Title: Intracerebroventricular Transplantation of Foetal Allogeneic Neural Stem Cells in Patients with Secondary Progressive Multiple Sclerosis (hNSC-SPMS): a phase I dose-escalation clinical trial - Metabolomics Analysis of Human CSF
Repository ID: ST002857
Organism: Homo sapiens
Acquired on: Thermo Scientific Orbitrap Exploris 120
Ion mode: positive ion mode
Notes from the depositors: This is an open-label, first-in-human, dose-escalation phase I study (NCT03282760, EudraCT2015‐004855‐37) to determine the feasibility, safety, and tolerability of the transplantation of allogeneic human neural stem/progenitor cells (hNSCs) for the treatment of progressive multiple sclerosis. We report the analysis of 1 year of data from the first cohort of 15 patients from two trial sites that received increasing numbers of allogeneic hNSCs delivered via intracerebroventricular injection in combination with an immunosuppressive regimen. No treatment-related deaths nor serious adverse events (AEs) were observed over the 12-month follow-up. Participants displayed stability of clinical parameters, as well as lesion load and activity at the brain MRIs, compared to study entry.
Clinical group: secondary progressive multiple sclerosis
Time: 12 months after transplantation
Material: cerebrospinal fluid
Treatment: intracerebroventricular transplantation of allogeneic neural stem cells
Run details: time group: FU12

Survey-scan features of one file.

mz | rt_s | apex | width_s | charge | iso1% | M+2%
764.5570 | 227 | 7.6e4 | 2 | - | - | -
80.9479 | 227 | 7.3e4 | 1 | - | - | -
812.6726 | 227 | 7.2e4 | 1 | - | - | -
521.1185 | 227 | 6.4e5 | 3 | 1 | 39 | 25
834.6012 | 227 | 5.5e5 | 5 | 1 | 60 | 17
796.0765 | 227 | 3.8e5 | 2 | - | - | -
794.6063 | 227 | 2.9e5 | 5 | 1 | 36 | -
693.1175 | 227 | 2.9e5 | 2 | - | - | -
792.5901 | 227 | 1.6e5 | 2 | - | - | -
255.2319 | 227 | 1.4e5 | 1 | - | - | -
772.5856 | 227 | 1.4e5 | 2 | 1 | 50 | -
283.2632 | 227 | 1.3e5 | 1 | - | - | -
314.2771 | 227 | 1.1e5 | 1 | - | - | -
807.6355 | 227 | 1.1e5 | 2 | - | - | -
536.1655 | 227 | 1.0e5 | 2 | - | - | -
763.5953 | 227 | 9.7e4 | 1 | - | - | -
317.9027 | 227 | 9.3e4 | 2 | - | - | -
796.6219 | 227 | 9.1e4 | 2 | - | - | -
756.5524 | 227 | 8.5e4 | 2 | - | - | -
690.1603 | 227 | 7.8e4 | 1 | - | - | -
225.0606 | 227 | 7.7e4 | 2 | - | - | -
753.5891 | 227 | 7.6e4 | 2 | - | - | -
190.0714 | 227 | 7.0e4 | 1 | - | - | -
797.1624 | 227 | 6.6e5 | 4 | 1 | 64 | 58
241.2037 | 227 | 5.4e5 | 1 | - | - | -
649.1247 | 227 | 3.7e5 | 1 | 1 | 58 | 44
702.2141 | 227 | 1.4e5 | 4 | - | - | -
105.9538 | 228 | 6.2e5 | 1 | - | - | -
382.8373 | 228 | 6.0e5 | 1 | - | - | -
145.9793 | 228 | 4.1e5 | 1 | - | - | -
230.1400 | 228 | 3.3e5 | 1 | - | - | -
354.9320 | 228 | 2.0e5 | 1 | - | - | -
433.8192 | 228 | 6.5e5 | 1 | - | - | -
291.8847 | 228 | 6.4e5 | 1 | - | - | -
332.9113 | 228 | 5.2e5 | 1 | - | - | -
630.1926 | 228 | 5.1e5 | 8 | 1 | 43 | -
318.7924 | 228 | 4.8e5 | 1 | - | - | -
264.8729 | 228 | 4.7e5 | 1 | - | - | -
464.7224 | 228 | 4.5e5 | 1 | - | - | -
307.8997 | 228 | 4.5e5 | 1 | - | - | -
95.0440 | 228 | 4.5e5 | 2 | - | - | -
288.8890 | 228 | 4.4e5 | 2 | - | - | -
500.2273 | 228 | 4.3e5 | 2 | - | - | -
213.9462 | 228 | 4.1e5 | 2 | - | - | -
290.8872 | 228 | 4.1e5 | 1 | - | - | -
515.6784 | 228 | 3.5e5 | 2 | - | - | -
131.0332 | 228 | 3.4e5 | 2 | - | - | -
799.5454 | 228 | 2.9e5 | 2 | 2 | 121 | -
177.9814 | 228 | 2.6e5 | 3 | - | - | -
552.6791 | 228 | 2.5e5 | 2 | - | - | -
73.5318 | 228 | 9.1e5 | 1 | - | - | -
100.0141 | 228 | 8.2e5 | 2 | - | - | -
114.9643 | 228 | 8.2e5 | 8 | - | - | -
302.9161 | 228 | 8.1e5 | 1 | - | - | -
203.0218 | 228 | 7.9e5 | 3 | - | - | -
188.9785 | 228 | 7.9e5 | 2 | - | - | -
271.9166 | 228 | 7.9e5 | 2 | - | - | -
506.2306 | 228 | 7.8e5 | 1 | - | - | -
188.0004 | 228 | 7.4e5 | 5 | - | - | -
183.9822 | 228 | 7.0e5 | 2 | - | - | -
130.0350 | 228 | 6.7e5 | 1 | - | - | -
304.9026 | 228 | 6.7e5 | 1 | - | - | -
94.5456 | 228 | 6.3e5 | 1 | - | - | -
629.1957 | 228 | 6.2e5 | 13 | - | - | -
139.0411 | 228 | 6.0e5 | 2 | - | - | -
479.2153 | 228 | 6.0e5 | 2 | - | - | -
411.7587 | 228 | 6.0e5 | 2 | 2 | 48 | -
248.1476 | 228 | 5.9e5 | 2 | - | - | -
102.5357 | 228 | 5.8e5 | 2 | - | - | -
303.9043 | 228 | 5.7e5 | 1 | - | - | -
226.0121 | 228 | 5.6e5 | 2 | - | - | -
129.5357 | 228 | 5.3e5 | 2 | - | - | -
420.2664 | 228 | 4.9e5 | 2 | - | - | -
96.9609 | 228 | 4.7e5 | 1 | - | - | -
142.9911 | 228 | 4.7e5 | 2 | - | - | -
133.5301 | 228 | 4.5e5 | 2 | - | - | -
333.0475 | 228 | 4.4e5 | 2 | - | - | -
77.5004 | 228 | 4.1e5 | 2 | - | - | -
133.0324 | 228 | 4.0e5 | 2 | - | - | -
333.5478 | 228 | 4.0e5 | 2 | - | - | -
113.5185 | 228 | 3.9e5 | 1 | - | - | -
145.9544 | 228 | 3.7e5 | 2 | - | - | -
478.7159 | 228 | 3.7e5 | 2 | - | - | -
201.9910 | 228 | 3.7e5 | 2 | - | - | -
169.9773 | 228 | 3.7e5 | 5 | - | - | -
83.5359 | 228 | 3.6e5 | 2 | - | - | -
100.9320 | 228 | 3.5e5 | 2 | - | - | -
143.9810 | 228 | 3.5e5 | 2 | - | - | -
161.9952 | 228 | 3.4e5 | 3 | - | - | -
92.5035 | 228 | 3.2e5 | 2 | - | - | -
427.2977 | 228 | 3.2e5 | 4 | 2 | 87 | -
335.1670 | 228 | 3.1e5 | 4 | - | - | -
129.9790 | 228 | 3.0e5 | 11 | - | - | -
222.0325 | 228 | 2.9e5 | 3 | - | - | -
123.0405 | 228 | 2.9e5 | 4 | - | - | -
300.9208 | 228 | 2.9e5 | 4 | - | - | -
125.5356 | 228 | 2.8e5 | 4 | - | - | -
300.0552 | 228 | 2.8e5 | 11 | - | - | -
154.4857 | 228 | 2.7e5 | 1 | - | - | -
311.6332 | 228 | 2.7e5 | 1 | - | - | -
117.0276 | 228 | 2.7e5 | 2 | - | - | -
431.7660 | 228 | 2.4e5 | 3 | - | - | -
197.0008 | 228 | 2.3e5 | 6 | - | - | -
119.0269 | 228 | 2.3e5 | 4 | - | - | -
160.9696 | 228 | 2.3e5 | 3 | - | - | -
418.7582 | 228 | 2.2e5 | 4 | - | - | -
94.5468 | 228 | 2.0e5 | 2 | - | - | -
157.0060 | 228 | 1.9e5 | 2 | - | - | -
769.5937 | 228 | 1.7e5 | 2 | - | - | -
105.5201 | 228 | 8.0e5 | 7 | - | - | -
158.9861 | 228 | 7.8e5 | 2 | - | - | -
172.0056 | 228 | 7.1e5 | 11 | - | - | -
505.7290 | 228 | 7.0e5 | 2 | - | - | -
101.5089 | 228 | 6.4e5 | 2 | - | - | -
118.0294 | 228 | 6.0e5 | 2 | - | - | -
122.9639 | 228 | 5.9e5 | 2 | - | - | -
167.9864 | 228 | 5.7e5 | 2 | - | - | -
155.9874 | 228 | 5.6e5 | 4 | - | - | -
786.5368 | 228 | 5.6e5 | 2 | - | - | -
492.7209 | 228 | 5.4e5 | 2 | 2 | 82 | -
107.5175 | 228 | 4.2e5 | 1 | - | - | -
858.4956 | 228 | 4.1e5 | 3 | 1 | 71 | -
419.2581 | 228 | 4.1e5 | 2 | - | - | -
204.0202 | 228 | 3.8e5 | 1 | - | - | -
143.9968 | 228 | 3.4e5 | 2 | - | - | -
427.2615 | 228 | 3.4e5 | 2 | - | - | -
157.9885 | 228 | 3.3e5 | 2 | - | - | -
128.9509 | 228 | 3.2e5 | 1 | - | - | -
506.3609 | 228 | 3.1e5 | 2 | - | - | -
228.0076 | 228 | 3.0e5 | 2 | - | - | -
297.8801 | 228 | 2.9e5 | 2 | - | - | -
456.1682 | 228 | 2.7e5 | 12 | - | - | -
108.5177 | 228 | 2.7e5 | 4 | - | - | -
169.0059 | 228 | 2.4e5 | 5 | - | - | -
313.9287 | 228 | 2.3e5 | 4 | - | - | -
120.5258 | 228 | 2.3e5 | 3 | - | - | -
187.9813 | 228 | 2.3e5 | 3 | - | - | -
206.0176 | 228 | 2.3e5 | 5 | - | - | -
115.9794 | 228 | 2.2e5 | 2 | - | - | -
688.1622 | 228 | 2.2e5 | 3 | - | - | -
731.6068 | 228 | 2.2e5 | 3 | - | - | -
160.9644 | 228 | 1.9e5 | 3 | - | - | -
419.2818 | 228 | 1.9e5 | 3 | - | - | -
502.3298 | 228 | 1.9e5 | 2 | - | - | -
400.7659 | 228 | 1.9e5 | 2 | - | - | -
766.5747 | 228 | 1.8e5 | 3 | - | - | -
290.9130 | 228 | 1.7e5 | 2 | - | - | -
261.8897 | 228 | 1.6e5 | 2 | - | - | -
424.7664 | 229 | 8.5e5 | 3 | 2 | 55 | -
184.0014 | 229 | 8.4e5 | 3 | - | - | -
112.5182 | 229 | 7.4e5 | 2 | - | - | -
405.7504 | 229 | 7.1e5 | 4 | - | - | -
200.9957 | 229 | 6.1e5 | 6 | - | - | -
478.3297 | 229 | 6.0e5 | 3 | 1 | 42 | -
413.7798 | 229 | 5.5e5 | 3 | 2 | 54 | -
398.7619 | 229 | 4.8e5 | 4 | 2 | 66 | -
406.2742 | 229 | 4.1e5 | 3 | - | - | -
175.4918 | 229 | 3.8e5 | 2 | - | - | -
413.2668 | 229 | 3.6e5 | 2 | - | - | -
412.7771 | 229 | 3.3e5 | 2 | - | - | -
113.5280 | 229 | 3.1e5 | 3 | - | - | -
391.2845 | 229 | 2.8e5 | 2 | - | - | -
812.5533 | 229 | 2.3e5 | 2 | - | - | -
163.4910 | 229 | 2.2e5 | 1 | - | - | -
357.3012 | 229 | 1.9e5 | 2 | - | - | -
336.9097 | 229 | 8.3e5 | 2 | - | - | -
811.6050 | 229 | 7.6e5 | 5 | - | - | -
428.2692 | 229 | 7.2e5 | 3 | 2 | 55 | -
296.0380 | 229 | 6.0e5 | 3 | 2 | 50 | -
432.2660 | 229 | 5.4e5 | 2 | - | - | -
91.0087 | 229 | 4.3e5 | 2 | - | - | -
67.9958 | 229 | 3.7e5 | 3 | - | - | -
185.9969 | 229 | 3.7e5 | 2 | - | - | -
167.9634 | 229 | 3.1e5 | 4 | - | - | -
299.8788 | 229 | 2.9e5 | 3 | - | - | -
120.0256 | 229 | 2.9e5 | 7 | - | - | -
399.7699 | 229 | 2.7e5 | 2 | - | - | -
77.0012 | 229 | 2.7e5 | 3 | - | - | -
103.0110 | 229 | 2.5e5 | 2 | - | - | -
340.9055 | 229 | 2.5e5 | 2 | - | - | -
115.5174 | 229 | 2.3e5 | 2 | - | - | -
151.9497 | 229 | 8.1e5 | 2 | - | - | -
420.2899 | 229 | 6.4e5 | 3 | 2 | 66 | -
132.0352 | 229 | 6.2e5 | 2 | - | - | -
785.5893 | 229 | 6.0e5 | 5 | - | - | -
117.9596 | 229 | 5.4e5 | 6 | - | - | -
413.7559 | 229 | 5.3e5 | 2 | - | - | -
119.5280 | 229 | 4.8e5 | 7 | - | - | -
153.9485 | 229 | 4.1e5 | 3 | - | - | -
104.0084 | 229 | 3.5e5 | 2 | - | - | -
114.5189 | 229 | 3.3e5 | 2 | - | - | -
96.5149 | 229 | 2.7e5 | 2 | - | - | -
398.7504 | 229 | 2.1e5 | 2 | - | - | -
267.2683 | 229 | 2.1e5 | 2 | - | - | -
768.5902 | 229 | 2.0e5 | 2 | - | - | -
123.9549 | 229 | 1.9e5 | 2 | - | - | -
178.9907 | 230 | 6.0e5 | 4 | - | - | -
119.5230 | 230 | 4.8e5 | 10 | - | - | -
295.8831 | 230 | 4.8e5 | 2 | - | - | -
433.7993 | 230 | 4.7e5 | 3 | - | - | -
338.9064 | 230 | 3.5e5 | 2 | - | - | -
558.0020 | 230 | 2.1e5 | 3 | - | - | -
213.0113 | 230 | 2.0e5 | 2 | - | - | -
162.9844 | 230 | 1.8e5 | 2 | - | - | -
234.1320 | 230 | 8.1e5 | 10 | - | - | -
445.2655 | 230 | 5.7e5 | 3 | - | - | -
812.6141 | 230 | 3.3e5 | 5 | - | - | -
537.1498 | 230 | 2.8e5 | 24 | - | - | -
125.5296 | 230 | 2.6e5 | 4 | - | - | -
121.9580 | 230 | 2.6e5 | 3 | - | - | -
433.7658 | 230 | 2.4e5 | 2 | - | - | -
224.9887 | 230 | 1.9e5 | 6 | - | - | -
119.5142 | 230 | 1.7e5 | 4 | - | - | -
743.1945 | 230 | 1.7e5 | 3 | - | - | -
117.5301 | 230 | 5.7e5 | 4 | - | - | -
556.1732 | 230 | 3.1e5 | 18 | - | - | -
115.5164 | 230 | 2.3e5 | 4 | - | - | -
811.6693 | 230 | 2.2e5 | 5 | - | - | -
83.0605 | 230 | 2.0e5 | 11 | - | - | -
154.9669 | 230 | 3.6e5 | 6 | - | - | -
101.0118 | 230 | 2.6e5 | 2 | - | - | -
174.1278 | 230 | 2.0e5 | 6 | - | - | -
669.1740 | 230 | 1.6e5 | 2 | - | - | -
254.6453 | 231 | 1.8e5 | 2 | - | - | -
161.4944 | 231 | 1.8e5 | 2 | - | - | -
331.9147 | 231 | 1.6e5 | 2 | - | - | -
116.5243 | 231 | 6.7e5 | 6 | - | - | -
249.5930 | 231 | 2.4e5 | 2 | - | - | -
429.0887 | 231 | 2.2e5 | 6 | - | - | -
702.2142 | 231 | 2.1e5 | 13 | - | - | -
95.0030 | 231 | 1.6e5 | 3 | - | - | -
299.6332 | 231 | 7.0e5 | 2 | 2 | 48 | -
544.3402 | 231 | 4.0e5 | 2 | 1 | 38 | -
251.9346 | 231 | 2.6e5 | 4 | - | - | -
72.9372 | 231 | 2.2e5 | 6 | - | - | -
340.2847 | 231 | 2.2e5 | 2 | - | - | -
193.5040 | 231 | 1.8e5 | 2 | - | - | -
94.5468 | 231 | 1.6e5 | 2 | - | - | -
149.9880 | 231 | 4.2e5 | 7 | - | - | -
98.0160 | 231 | 3.7e5 | 2 | - | - | -
111.5302 | 231 | 2.6e5 | 4 | - | - | -
156.9943 | 231 | 1.4e5 | 1 | - | - | -
338.3420 | 231 | 1.4e5 | 4 | - | - | -
131.0351 | 232 | 4.5e5 | 6 | - | - | -
108.0230 | 232 | 3.2e5 | 7 | - | - | -
259.0286 | 232 | 3.0e5 | 6 | - | - | -
520.3401 | 232 | 2.9e5 | 2 | - | - | -
133.0330 | 232 | 2.5e5 | 3 | - | - | -
334.0465 | 232 | 1.4e5 | 1 | - | - | -
130.1591 | 232 | 1.3e5 | 2 | - | - | -
249.9390 | 232 | 3.0e5 | 11 | - | - | -
98.0163 | 232 | 3.4e5 | 1 | - | - | -
114.0551 | 232 | 1.4e5 | 5 | - | - | -
115.9642 | 233 | 7.5e5 | 2 | - | - | -
107.0200 | 233 | 6.6e5 | 7 | - | - | -
287.6332 | 233 | 3.1e5 | 2 | - | - | -
193.9891 | 233 | 2.0e5 | 8 | - | - | -
891.5799 | 233 | 4.8e5 | 5 | - | - | -
288.8917 | 233 | 2.0e5 | 2 | - | - | -
389.1119 | 233 | 1.5e5 | 4 | - | - | -
318.8867 | 233 | 4.7e5 | 3 | - | - | -
234.6337 | 233 | 1.9e5 | 4 | - | - | -
91.0088 | 233 | 1.3e5 | 2 | - | - | -
955.1908 | 233 | 3.8e5 | 2 | - | - | -
955.3339 | 233 | 2.6e5 | 3 | - | - | -
891.4459 | 234 | 6.7e5 | 2 | - | - | -
955.0491 | 234 | 3.8e5 | 3 | - | - | -
890.3799 | 234 | 1.6e5 | 4 | - | - | -
277.8601 | 234 | 1.5e5 | 2 | - | - | -
174.9534 | 234 | 4.1e5 | 6 | - | - | -
835.8603 | 234 | 4.0e5 | 4 | - | - | -
737.6209 | 234 | 3.0e5 | 2 | - | - | -
882.1883 | 234 | 2.0e5 | 2 | - | - | -
891.3791 | 234 | 1.6e5 | 4 | - | - | -
327.2530 | 234 | 1.5e5 | 10 | - | - | -
173.0301 | 234 | 4.7e5 | 13 | - | - | -
521.1356 | 234 | 3.3e5 | 16 | - | - | -
448.1170 | 234 | 1.2e5 | 4 | - | - | -
953.8320 | 234 | 2.5e5 | 2 | - | - | -
160.0055 | 234 | 1.7e5 | 8 | - | - | -
267.1955 | 234 | 1.5e5 | 2 | - | - | -
150.9958 | 234 | 1.4e5 | 2 | - | - | -
554.1762 | 235 | 8.5e5 | 38 | 1 | 50 | -
794.1702 | 235 | 2.0e5 | 2 | - | - | -
836.1262 | 235 | 4.2e5 | 2 | - | - | -
891.6442 | 235 | 3.5e5 | 4 | - | - | -
98.0160 | 235 | 2.9e5 | 4 | - | - | -
287.9801 | 235 | 2.3e5 | 11 | - | - | -
595.1560 | 235 | 2.2e5 | 11 | - | - | -
249.5928 | 235 | 1.9e5 | 1 | - | - | -
797.1078 | 235 | 1.8e5 | 2 | - | - | -
955.1200 | 235 | 5.7e5 | 2 | - | - | -
794.2200 | 235 | 4.8e5 | 2 | - | - | -
836.0210 | 235 | 3.5e5 | 3 | - | - | -
594.1585 | 235 | 2.8e5 | 28 | - | - | -
794.1198 | 235 | 2.7e5 | 3 | - | - | -
203.0811 | 235 | 2.4e5 | 21 | - | - | -
132.0037 | 235 | 2.3e5 | 9 | - | - | -
77.0011 | 235 | 1.6e5 | 7 | - | - | -
105.0164 | 235 | 1.5e5 | 5 | - | - | -
882.4087 | 235 | 3.5e5 | 3 | - | - | -
836.1769 | 235 | 1.8e5 | 2 | - | - | -
891.5153 | 236 | 3.5e5 | 5 | - | - | -
150.0142 | 236 | 3.7e5 | 14 | - | - | -
94.5460 | 236 | 1.4e5 | 6 | - | - | -
96.9609 | 236 | 1.7e5 | 8 | - | - | -
487.1098 | 236 | 1.1e5 | 2 | - | - | -
891.7126 | 237 | 3.0e5 | 5 | - | - | -
300.9206 | 237 | 1.4e5 | 8 | - | - | -
882.2436 | 237 | 1.4e5 | 3 | - | - | -
756.5456 | 237 | 1.6e5 | 2 | - | - | -
934.0796 | 237 | 1.4e5 | 2 | - | - | -
282.9104 | 237 | 1.2e5 | 12 | - | - | -
93.0042 | 237 | 2.2e5 | 13 | - | - | -
113.5175 | 237 | 2.0e5 | 5 | - | - | -
247.9433 | 237 | 1.6e5 | 11 | - | - | -
197.0008 | 237 | 1.3e5 | 7 | - | - | -
835.9833 | 237 | 2.3e5 | 4 | - | - | -
890.3775 | 238 | 2.1e5 | 4 | - | - | -
184.4854 | 238 | 2.0e5 | 5 | - | - | -
145.0353 | 238 | 3.6e5 | 20 | - | - | -
934.4352 | 238 | 1.2e5 | 3 | - | - | -
955.2643 | 238 | 3.7e5 | 2 | - | - | -
669.1751 | 238 | 2.1e5 | 2 | - | - | -
891.4465 | 238 | 1.9e5 | 3 | - | - | -
113.0295 | 238 | 1.7e5 | 5 | - | - | -
132.9772 | 238 | 1.4e5 | 4 | - | - | -
101.0113 | 238 | 9.0e4 | 2 | - | - | -
112.5196 | 238 | 3.9e5 | 4 | - | - | -
251.9347 | 238 | 9.7e4 | 5 | - | - | -
119.0294 | 239 | 2.7e5 | 3 | - | - | -
954.0497 | 239 | 1.8e5 | 2 | - | - | -
94.0033 | 239 | 1.7e5 | 2 | - | - | -
89.0027 | 239 | 8.6e4 | 2 | - | - | -
169.0059 | 239 | 8.5e4 | 5 | - | - | -
102.0095 | 239 | 1.7e5 | 6 | - | - | -
67.9959 | 239 | 1.3e5 | 6 | - | - | -
331.9152 | 239 | 1.1e5 | 13 | - | - | -
300.2616 | 239 | 8.1e4 | 2 | - | - | -
948.1895 | 239 | 1.5e5 | 2 | - | - | -
133.9747 | 239 | 1.2e5 | 8 | - | - | -
108.5177 | 239 | 1.1e5 | 7 | - | - | -
78.9990 | 239 | 1.0e5 | 4 | - | - | -
271.9166 | 239 | 1.0e5 | 7 | - | - | -
487.1096 | 239 | 9.3e4 | 5 | - | - | -
95.0441 | 240 | 2.1e5 | 3 | - | - | -
184.9893 | 240 | 6.7e4 | 4 | - | - | -
121.9580 | 240 | 1.1e5 | 6 | - | - | -
288.8925 | 240 | 1.1e5 | 4 | - | - | -
181.9952 | 240 | 9.3e4 | 2 | - | - | -
115.9642 | 240 | 5.8e5 | 1 | - | - | -
522.1368 | 240 | 1.4e5 | 3 | - | - | -
184.0015 | 240 | 1.1e5 | 5 | - | - | -
190.0714 | 240 | 1.0e5 | 8 | - | - | -
160.9723 | 240 | 9.1e4 | 4 | - | - | -
284.2949 | 240 | 7.7e4 | 2 | - | - | -
185.9888 | 240 | 7.1e4 | 3 | - | - | -
143.0339 | 240 | 6.9e4 | 2 | - | - | -
158.0029 | 240 | 8.4e5 | 23 | - | - | -
147.9837 | 240 | 1.8e5 | 7 | - | - | -
165.9942 | 240 | 1.1e5 | 5 | - | - | -
123.0405 | 240 | 1.0e5 | 9 | - | - | -
557.1734 | 240 | 8.9e4 | 6 | - | - | -
264.8730 | 240 | 7.2e4 | 3 | - | - | -
281.0514 | 240 | 6.4e4 | 2 | - | - | -
312.2535 | 240 | 6.0e4 | 4 | - | - | -
249.5929 | 241 | 1.6e5 | 8 | - | - | -
181.9957 | 241 | 9.0e4 | 2 | - | - | -
174.1277 | 241 | 1.5e5 | 8 | - | - | -
536.1661 | 241 | 1.0e5 | 14 | - | - | -
125.5296 | 241 | 1.0e5 | 4 | - | - | -
142.9911 | 241 | 8.2e4 | 2 | - | - | -
167.9864 | 241 | 7.9e4 | 2 | - | - | -
259.5287 | 241 | 7.3e4 | 4 | - | - | -
109.5243 | 241 | 3.5e5 | 9 | - | - | -
297.0371 | 241 | 1.4e5 | 5 | - | - | -
333.5475 | 241 | 1.2e5 | 2 | - | - | -
289.8892 | 241 | 1.0e5 | 2 | - | - | -
79.0179 | 241 | 9.9e4 | 5 | - | - | -
311.2218 | 241 | 6.0e4 | 4 | - | - | -
575.1059 | 241 | 5.4e4 | 2 | - | - | -
161.9696 | 241 | 1.1e5 | 6 | - | - | -
89.0027 | 241 | 1.0e5 | 2 | - | - | -
411.0938 | 241 | 5.5e4 | 3 | - | - | -
91.0087 | 242 | 1.1e5 | 4 | - | - | -
150.9958 | 242 | 8.7e4 | 4 | - | - | -
298.2460 | 242 | 7.2e4 | 2 | - | - | -
256.2353 | 242 | 5.9e4 | 2 | - | - | -
86.0064 | 242 | 5.9e4 | 1 | - | - | -
448.1171 | 242 | 1.3e5 | 8 | - | - | -
175.4918 | 242 | 5.5e4 | 3 | - | - | -
111.0234 | 242 | 2.7e5 | 5 | - | - | -
110.5416 | 242 | 9.9e4 | 4 | - | - | -
538.1504 | 242 | 9.1e4 | 6 | - | - | -
78.5003 | 242 | 8.5e4 | 2 | - | - | -
125.9643 | 243 | 6.1e4 | 2 | - | - | -
196.9936 | 243 | 6.0e4 | 2 | - | - | -
184.9855 | 243 | 8.3e5 | 3 | - | - | -
95.0440 | 243 | 1.3e5 | 5 | - | - | -
703.2147 | 243 | 1.1e5 | 10 | - | - | -
